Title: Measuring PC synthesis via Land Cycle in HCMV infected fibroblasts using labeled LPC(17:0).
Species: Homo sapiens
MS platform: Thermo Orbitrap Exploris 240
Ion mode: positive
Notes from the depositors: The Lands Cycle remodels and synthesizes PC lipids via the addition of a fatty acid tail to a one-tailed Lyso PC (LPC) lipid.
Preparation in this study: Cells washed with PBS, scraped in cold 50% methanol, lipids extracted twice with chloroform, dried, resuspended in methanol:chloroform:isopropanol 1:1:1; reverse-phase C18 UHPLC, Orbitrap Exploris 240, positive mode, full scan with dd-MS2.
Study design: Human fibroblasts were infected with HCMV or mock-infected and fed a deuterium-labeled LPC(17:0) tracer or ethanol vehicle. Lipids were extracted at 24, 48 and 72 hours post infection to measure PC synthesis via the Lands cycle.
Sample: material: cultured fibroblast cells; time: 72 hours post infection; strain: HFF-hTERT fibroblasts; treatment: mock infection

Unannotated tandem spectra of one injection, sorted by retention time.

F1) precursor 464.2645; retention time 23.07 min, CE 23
       MZ    Height
 437.8118       999
 219.1243       942
 228.9656       839
 348.6951       832
 157.8730       714

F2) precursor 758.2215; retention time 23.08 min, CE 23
       MZ    Height
 299.0616       999
 429.0888       578
 503.1061       463
 415.0370       432
 355.0694       410
 281.0506       403
 359.0275       355
 221.0848       193
 239.0959       161
 149.0451       134
 184.0735        88
 167.0554        87
 341.0177        79
 295.1032        66

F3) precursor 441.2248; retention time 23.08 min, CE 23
       MZ    Height
 441.2239       999
 226.7600        36
 153.9126        36
 238.7689        33
 435.6505        31

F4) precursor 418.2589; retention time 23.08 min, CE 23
       MZ    Height
 228.9632       999
 124.8441       751
 178.1319       719
 134.0555       714
 119.9186       643
 246.8337       641
  59.0910       614
 201.1251       610
 206.2242       607
 372.0976       607

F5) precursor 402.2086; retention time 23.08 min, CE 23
       MZ    Height
 202.0659       999
 202.0894       822
 203.0707       406
 377.3324       386

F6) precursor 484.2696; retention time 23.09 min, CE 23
       MZ    Height
 484.2738       999
 202.0893       331
 380.1689       191
  61.9792       177
 108.9975       175

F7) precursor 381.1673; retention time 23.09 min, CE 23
       MZ    Height
 381.1669       999
 228.9686        77
 250.1231        48
  96.9998        47

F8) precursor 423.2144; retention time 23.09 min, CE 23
       MZ    Height
 423.2133       999
  88.9786        64
  82.9455        63
 158.1083        63
 124.0595        61
  96.9053        60
  98.0142        57
 119.1538        54

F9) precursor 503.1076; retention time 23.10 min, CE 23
       MZ    Height
 299.0616       999
 415.0370       714
 202.0892       644
 503.1046       551
 281.0512       508
 167.0560       372
 396.0615       344

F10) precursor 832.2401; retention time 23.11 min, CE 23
       MZ    Height
 355.0697       999
 299.0615       279
 239.0956       227
 429.0875       204
 281.0522       121
 415.0355       119
 359.0278       100
 737.8641       100
 221.0842        99
 225.0426        94
 474.3921        89
 172.9724        86
 147.9522        82
 119.9212        82

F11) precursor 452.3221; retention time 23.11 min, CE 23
       MZ    Height
 345.4214       999
 287.6903       945
  76.9098       861
  91.9426       776

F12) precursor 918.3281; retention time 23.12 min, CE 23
       MZ    Height
 202.0892       999
 574.8591       529
 683.1652       525
 720.4202       506

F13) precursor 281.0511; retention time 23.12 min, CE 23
       MZ    Height
 281.0514       999
 202.0658       700
  94.0351       404
  54.0044       400

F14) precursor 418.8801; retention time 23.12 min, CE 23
       MZ    Height
 228.9617       999
 113.4321       966
 147.4867       956
 257.4827       876
  50.2773       850
 123.4471       838
 291.6318       799
 134.7843       790
  57.7528       782
  73.2619       771
  70.7346       768
 370.8082       744
 300.2752       730
  63.5390       727

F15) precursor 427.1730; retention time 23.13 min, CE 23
       MZ    Height
 427.1738       999
 305.8026       233
 318.1580       231
  99.0428       201

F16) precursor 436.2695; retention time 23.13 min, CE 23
       MZ    Height
 202.0892       999
 420.1218       489
  81.9770       437
  52.8988       419

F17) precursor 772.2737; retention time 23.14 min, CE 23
       MZ    Height
 228.9659       999
 467.4918       196
 477.7867       173
 202.8120       169
 522.2172       168
 109.8473       166
 374.2888       148

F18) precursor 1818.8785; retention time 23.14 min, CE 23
       MZ    Height
 202.0893       999
 340.4469       568
 750.3307       567
 352.4313       530

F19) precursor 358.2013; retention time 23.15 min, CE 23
       MZ    Height
 202.0893       999
 358.2018       769
 316.7746       481
  66.0410       457
 277.9578       440

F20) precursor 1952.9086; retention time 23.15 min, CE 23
       MZ    Height
 202.0892       999
 278.1919       650
 373.9655       626
 453.4433       623
 589.3666       618
1471.6648       615
 479.2475       609
 240.0521       597
 514.6502       595
 204.4454       562
 190.7434       555
 190.0386       542
 346.1893       535

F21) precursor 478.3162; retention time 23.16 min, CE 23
       MZ    Height
 228.9683       999
 147.9191       423
 115.6979       393
 411.1603       390
  73.5213       382
  90.8552       375
 362.5113       361
  54.0963       361
  60.4590       358
 129.6177       346
 173.4035       346
 111.1607       344
 159.3238       337
  57.8574       335

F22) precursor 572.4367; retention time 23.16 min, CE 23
       MZ    Height
 228.9664       999
 479.5092       172
 103.1277       159
 517.4301       159
 331.7639       158
 137.1691       156
 218.1069       155
 219.0620       146
 263.0423       144

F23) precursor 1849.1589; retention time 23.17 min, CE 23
       MZ    Height
 202.0891       999
 434.4853       526
 460.8651       520
 462.6464       476
 150.1236       445
 225.6642       444

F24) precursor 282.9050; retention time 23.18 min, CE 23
       MZ    Height
 228.9643       999
 150.1658       581
 111.8532       517
 167.0584       506
  92.0081       501
  97.0898       454
 186.0389       445

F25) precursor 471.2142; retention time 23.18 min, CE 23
       MZ    Height
 471.2139       999
 202.0894       370
  53.9273       202
 171.8815       185
  85.0425       174
 147.9642       174
 337.7021       173
 355.8327       172

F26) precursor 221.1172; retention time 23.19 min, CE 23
       MZ    Height
 221.1172       999
  90.9769       260
 124.1091        65
  61.9452        61
 126.1511        58
 196.9500        58
 153.0912        57
 123.0728        57
  61.0667        55

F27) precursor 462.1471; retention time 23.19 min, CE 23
       MZ    Height
 228.9674       999
 404.7176       797
 370.3416       794
 435.9556       777

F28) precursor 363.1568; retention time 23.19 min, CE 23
       MZ    Height
 363.1568       999
 233.0548       308
  68.8902       173
  98.9580       146
 148.9030       135

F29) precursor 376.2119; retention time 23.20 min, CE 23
       MZ    Height
 228.9591       999
 228.9716       988
 359.1852       874
  72.8893       825
  56.0161       821
 202.9736       816
 328.3622       774
 322.7510       768
 178.9305       729
 345.9113       688
 148.8932       656
  51.9060       636

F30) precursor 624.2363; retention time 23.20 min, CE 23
       MZ    Height
 202.0894       999
 228.9637       897
 547.9859       660
 418.8377       654

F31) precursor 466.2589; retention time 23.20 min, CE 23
       MZ    Height
 228.9610       999
 274.8235       829
 247.9199       764
  70.9420       657

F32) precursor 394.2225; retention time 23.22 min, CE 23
       MZ    Height
 228.9706       999
  94.0241       790
 168.1850       746
  89.0317       730
 246.1825       714
  50.0231       694
  70.9173       661

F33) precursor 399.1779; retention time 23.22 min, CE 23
       MZ    Height
 399.1778       999
 228.9634        28
 139.9040        24
 394.1821        23
  82.0199        22
 174.9410        18
 238.0201        18
 164.1858        18

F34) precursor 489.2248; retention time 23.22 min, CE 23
       MZ    Height
 489.2249       999
  95.0898        53
  73.9814        52
 194.1207        51
 239.1773        44

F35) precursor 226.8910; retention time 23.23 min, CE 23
       MZ    Height
 226.8907       999
 170.8521       684
 116.8139       580
  89.7010       578
  50.1171       528

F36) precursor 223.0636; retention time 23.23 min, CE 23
       MZ    Height
 223.0638       999
 202.0893       385
  98.7334       261
 200.5208       248
 141.6295       227
 188.6929       212
 124.1735       211
  74.3375       202
  61.8780       200
 165.7823       198
 163.2785       195
  58.4441       187
 201.5696       181

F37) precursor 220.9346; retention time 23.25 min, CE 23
       MZ    Height
  90.9766       999
 202.0777       961
 144.1025       187

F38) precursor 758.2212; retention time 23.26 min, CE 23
       MZ    Height
 299.0614       999
 503.1075       729
 429.0889       612
 359.0275       390
 355.0699       371
 415.0351       357
 281.0504       334
 202.0778       293
 221.0848       188
 239.0955       173
 341.0180       133
 149.0451       120
 225.0426       119
 295.1028       117

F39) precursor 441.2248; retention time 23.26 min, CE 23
       MZ    Height
 441.2242       999
 202.0777       201
 228.9701        33
 211.0453        32
 171.9734        32
 152.8471        32
  57.9611        32
  83.0770        31
 198.7935        30

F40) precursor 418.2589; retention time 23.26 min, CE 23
       MZ    Height
 202.0776       999
 280.8565       222
  69.0674       208
 192.8133       176
 158.0671       165
 115.0866       164
 163.0774       158

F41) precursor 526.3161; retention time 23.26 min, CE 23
       MZ    Height
 202.0775       999
 421.8058       174
  64.9084       166
 483.0067       161
  73.9226       160
 103.8510       155
  92.0198       152
  82.8771       150
 139.9583       146

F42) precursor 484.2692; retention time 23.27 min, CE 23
       MZ    Height
 202.0777       999
  56.9238       201
 428.6862       181
 243.7981       161

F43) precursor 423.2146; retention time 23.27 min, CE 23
       MZ    Height
 423.2138       999
 202.0777       408
 228.9646        93
  73.0719        67
 370.1920        65
 321.7488        63
 228.9502        62
 341.0649        60
 116.1360        59
 101.9826        58
 296.3099        56

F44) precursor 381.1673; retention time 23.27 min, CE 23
       MZ    Height
 381.1669       999
 202.0777       382
 228.9629        69
 293.3427        64
  63.9762        61
 203.0821        59
 115.9619        55
 129.1080        53
 168.8276        52

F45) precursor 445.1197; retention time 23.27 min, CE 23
       MZ    Height
 228.9662       999
 202.0775       981
 203.0847       169
 287.8748       142

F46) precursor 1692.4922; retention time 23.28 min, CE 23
       MZ    Height
 202.0777       999
 927.1130       252
1522.2856       245
 812.6390       231
 649.2501       220
 505.3820       214
1414.8997       211
 229.8467       205
 661.4351       201
 185.3659       195
 180.9995       190
 635.0996       184
 285.6566       182

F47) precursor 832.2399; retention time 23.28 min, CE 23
       MZ    Height
 355.0703       999
 299.0615       273
 239.0953       183
 415.0367       162
 221.0845       118
 281.0508       103
 646.1166        94
 549.4111        94
 591.9178        92
 675.9081        92
 787.0720        89
 429.0878        88
 291.1486        87
 390.1427        83

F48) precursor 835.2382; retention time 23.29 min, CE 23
       MZ    Height
 357.0666       999
 709.0986       555
 356.0722       549
 491.0520       499
 676.3414       496
 228.9652       491
 573.6437       472
 624.3928       471
 283.7065       458
 147.9800       445
 192.1945       440
 242.7457       435
 782.0617       434
 148.8509       431

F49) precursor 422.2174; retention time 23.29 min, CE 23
       MZ    Height
  81.4598       999
 135.3018       999
 109.9574       894
  61.8665       884
 161.9669       883
 352.7819       862
  73.2345       859

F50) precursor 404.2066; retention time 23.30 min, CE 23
       MZ    Height
 228.9684       999
 131.9455       824
 347.0765       775
 139.8846       765
 157.1668       762
 240.2937       751

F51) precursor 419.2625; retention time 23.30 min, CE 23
       MZ    Height
  80.9454       999
  55.7829       944
 181.3391       928
 137.4298       926
  75.9526       917
 389.5838       913
 129.5198       883
  62.6856       868
  62.0963       843
  96.7597       826
  68.6140       816
 132.1802       810
 165.8845       807
  70.7033       805

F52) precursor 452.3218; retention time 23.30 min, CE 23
       MZ    Height
  76.1457       999
 412.8097       838
 124.5882       819
  75.2242       799
  59.5279       769
 275.5663       726
  83.4580       722
 105.1711       720
 199.0778       700
  60.7189       698

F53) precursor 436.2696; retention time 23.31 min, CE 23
       MZ    Height
  86.9628       999
 263.2988       980
 240.7617       957
  89.9445       947
 129.1668       906
  77.8925       874

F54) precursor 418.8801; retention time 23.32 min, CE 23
       MZ    Height
 282.4769       999
  85.7292       951
 179.3154       944
 102.6285       927
  90.8718       899
  61.5274       890
  57.4469       886
  99.2496       881
  53.2233       856
  59.1734       852
  60.0351       826

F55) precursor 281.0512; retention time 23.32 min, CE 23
       MZ    Height
 281.0511       999
  50.9636       232
 220.1517       220
 131.0395       211

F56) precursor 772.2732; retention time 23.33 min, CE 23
       MZ    Height
 202.0894       999
 239.0949       863
  88.9780       707
 313.1326       689
 107.9670       657
 228.9613       650
 710.6027       615
 364.3200       608
 460.1566       601
 496.2803       543

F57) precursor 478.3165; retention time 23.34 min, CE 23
       MZ    Height
 202.0893       999
 202.0659       880
 228.9724       585
 441.7525       499
 274.8627       477
 290.1547       448
  70.9391       430
  87.0291       428

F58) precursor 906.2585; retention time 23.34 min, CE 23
       MZ    Height
 429.0876       999
 890.7925       591
 736.9844       556
 419.4803       444
 183.9826       432
 134.8537       402
 178.1448       391
 720.5695       384

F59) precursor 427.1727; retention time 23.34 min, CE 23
       MZ    Height
 427.1733       999
 285.9725       189
 405.1256       167
 287.1902       164
 420.0732       157
 392.2317       156
 252.9516       153
 306.0232       150
 112.1409       145
 114.0186       145
  63.8995       136

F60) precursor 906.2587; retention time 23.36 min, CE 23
       MZ    Height
 202.0892       999
 221.0860       748
 653.4838       717
 733.5526       676
 599.2951       663
 253.2910       619
 334.6681       601
 228.9721       577
 256.9746       554
